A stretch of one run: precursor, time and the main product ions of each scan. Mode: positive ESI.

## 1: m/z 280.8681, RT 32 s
- large [above 33% of base peak]: 120.0819	136.0753	150.0764	152.0560	279.1369
- medium [8-33%]: 91.0573	105.0722	108.0456	110.0705	119.0471	134.0983	135.0309	135.0911	138.0541	145.0766	146.0925	151.0607	151.0832	162.0931	164.0771	168.1089	170.0823	172.0768	174.0913	175.0860	175.1169	178.0720	178.0820	179.1261	183.1134	191.0857	214.0739	218.0801	220.1015	234.1125	235.1148

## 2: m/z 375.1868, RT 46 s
- large [above 33% of base peak]: 148.0593	375.1868
- medium [8-33%]: 97.0254	110.0715	112.0764	120.0800	124.1145	129.1008	132.1002	139.0497	147.0757	155.1143	162.0619	166.0850	173.1014	181.0599	182.0646	183.0770	183.1109	197.1248	198.0870	216.1005	216.1263	217.1415	228.0698	228.0959	234.0730	237.1218	268.1122	271.1297	281.1170	299.1146	355.1438	356.1202	358.1549	373.1757

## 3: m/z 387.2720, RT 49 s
- large [above 33% of base peak]: 129.1016	141.0638	175.1179	187.1066	195.0738	197.1317	208.0981	211.1535	222.1160	239.1471	266.1194	274.1840	343.1628	385.1536	385.1939	387.2716
- medium [8-33%]: 126.0883	138.0609	160.0392	177.0511	186.0855	206.0856	212.1018	215.1411	223.0556	224.0926	225.1730	231.1723	240.1000	242.1565	260.1010	267.1278	270.1005	316.1188	370.2437	385.2545

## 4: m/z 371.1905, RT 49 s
- large [above 33% of base peak]: 371.1901
- medium [8-33%]: 120.0829	127.0372	130.0509	130.0837	138.0556	139.0387	150.0550	162.0520	164.0700	189.0725	192.0633	192.1008	194.0961	197.1191	200.1024	206.0797	210.0846	214.1073	222.0698	223.1076	225.1203	229.0762	233.0864	237.1248	239.1012	242.1155	252.1417	271.1357	285.1617	336.1484	352.1466	353.1532	353.1826	369.1687	369.2126

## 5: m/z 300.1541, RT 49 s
- large [above 33% of base peak]: 185.0816	186.0896	221.0583
- medium [8-33%]: 107.0603	108.0685	169.0623	187.0923	204.0339	219.0454	223.0564	300.1539
- small [below 8%]: 108.0448	110.0720	120.0830	124.0864	137.0618	139.0864	159.0741	164.1098	167.0824	170.0719	182.0758	185.1628	192.0646	194.0790	199.1191	205.0376	206.0291	207.0945	220.1070	221.0974	222.0619	241.1019	264.1303	282.1512	284.1363

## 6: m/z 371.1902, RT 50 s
- large [above 33% of base peak]: 371.1922
- medium [8-33%]: 110.0702	111.0425	120.0844	130.0880	132.0813	136.0741	138.0572	147.0712	164.0742	166.0881	193.1021	200.1077	202.0858	218.0898	224.1015	225.1189	226.1135	242.1120	278.0959	369.1574
- small [below 8%]: 137.0473	143.1180	149.0027	155.0517	176.0735	181.0420	183.1115	187.1081	203.0830	206.0943	223.1614	244.1087	281.1300	318.1451	353.1794

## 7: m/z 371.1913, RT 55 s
- large [above 33% of base peak]: 371.1923
- medium [8-33%]: 136.0744	180.1014	187.1066	200.1001	353.1800
- small [below 8%]: 102.0569	116.0742	120.0826	121.0845	130.0522	130.0877	139.0448	140.0795	146.0966	149.0045	160.0754	161.0776	166.0603	177.1001	185.1660	194.0964	196.0979	197.0919	201.1057	203.0919	207.1119	211.1068	213.0204	222.1107	225.1086	241.1253	256.1302	268.1269	327.1607	369.1511

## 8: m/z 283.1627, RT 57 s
- large [above 33% of base peak]: 120.0825	136.0780	160.0759	165.0548	183.1116	283.1648
- medium [8-33%]: 110.0646	129.0671	136.0381	138.9848	140.0773	146.0941	152.0471	152.0776	155.0817	159.0968	163.0872	164.0369	164.0675	166.0528	167.0530	167.0815	176.0959	180.1011	184.1139	188.0681	193.0732	197.1291	203.0225	203.0794	203.1198	221.1370	238.1223	265.1346	266.1120	268.0817

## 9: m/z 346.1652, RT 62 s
- large [above 33% of base peak]: 167.0804	183.1118	285.1353	346.1677
- medium [8-33%]: 115.0502	129.1050	136.0800	138.0566	152.0557	156.0792	163.0393	164.0737	165.0558	184.0421	184.0706	185.0439	185.0860	186.1065	193.0990	201.0572	201.0782	203.0780	212.0981	229.1294	241.1283	243.0954	243.1182	244.1006	258.1117	282.1169	284.0919	284.1288	286.1391	311.0997	326.0988	328.1718

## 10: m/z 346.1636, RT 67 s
- large [above 33% of base peak]: 167.0800	273.1198	278.1693	285.1378	286.1412	344.1092	346.1670
- medium [8-33%]: 139.0848	141.0666	142.0632	144.0637	152.0679	157.0897	168.0781	175.0350	184.0710	186.0907	187.0887	189.9922	196.0694	199.1076	203.1038	209.0833	216.0977	216.1283	221.9797	228.0877	239.0010	246.1145	255.1115	271.1629	281.0378	284.1293	297.1849	344.1447	344.1853

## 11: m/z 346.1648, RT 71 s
- large [above 33% of base peak]: 284.1241	285.1345	346.1647
- medium [8-33%]: 127.0063	128.0716	132.0763	136.0717	138.0895	139.0887	146.0335	154.0481	167.0821	168.0800	168.1009	169.0777	169.0951	173.1309	184.0429	184.0761	185.0845	186.0900	197.1288	199.0682	201.0993	206.0879	213.1066	214.0538	242.0807	246.1115	247.1105	256.0959	258.0782	273.1252	274.1188	277.0721	344.1845

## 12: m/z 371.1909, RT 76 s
- large [above 33% of base peak]: 371.1905
- medium [8-33%]: 120.0797	134.0995	187.1039	199.1776	208.0935	253.1190
- small [below 8%]: 129.0986	144.0660	146.0618	147.0736	149.0073	152.0723	162.0899	164.0718	167.0186	192.0620	193.0939	200.0969	216.0989	218.0818	221.1231	225.1288	228.1001	238.1206	247.0956	249.1276	260.0881	268.1212	271.1373	285.1566	296.1370	311.1620	353.1333	353.1938	369.1562

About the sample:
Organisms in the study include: Homo sapiens, Rattus norvegicus
Mass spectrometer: maXis
Preparation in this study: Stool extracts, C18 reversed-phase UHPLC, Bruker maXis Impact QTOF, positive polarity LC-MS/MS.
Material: stool
Method: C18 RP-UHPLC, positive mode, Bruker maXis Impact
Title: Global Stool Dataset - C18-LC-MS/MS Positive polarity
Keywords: Stool
